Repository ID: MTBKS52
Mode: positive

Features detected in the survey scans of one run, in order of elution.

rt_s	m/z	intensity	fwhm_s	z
169	186.957	3.7e1	18	-
169	115.966	1.2e1	4	-
170	102.014	1.2e1	3	-
170	346.204	7.5e0	5	-
171	112.961	1.6e1	6	-
171	219.045	1.4e1	4	-
171	169.971	1.1e1	8	-
172	132.100	1.6e1	3	-
174	182.990	7.8e0	5	-
174	195.918	7.1e0	2	-
176	470.158	7.1e0	3	-
176	275.883	6.9e0	4	-
176	116.068	6.1e0	7	-
178	169.972	8.1e0	7	-
179	156.970	1.5e1	3	-
180	100.511	9.1e0	4	-
181	115.966	1.4e1	6	-
182	141.957	4.4e1	9	-
182	111.020	3.2e1	24	-
183	114.973	1.7e1	3	-
184	141.961	4.3e1	20	-
184	100.505	1.0e1	8	-
185	198.000	2.9e1	2	-
186	130.006	1.3e1	4	-
186	229.157	4.0e1	4	-
186	434.164	1.5e1	3	-
186	140.001	7.1e0	3	-
187	116.071	1.1e1	6	-
187	110.017	1.0e1	3	-
188	111.022	2.9e1	12	-
188	102.019	8.5e0	7	-
189	229.154	4.6e1	4	-
189	186.958	3.9e1	11	-
190	112.015	1.2e1	4	-
190	117.939	1.1e1	8	-
191	114.972	1.4e1	4	-
191	156.964	1.0e1	7	-
193	166.086	7.2e0	3	-
193	116.977	6.1e0	4	-
193	100.505	7.1e0	3	-
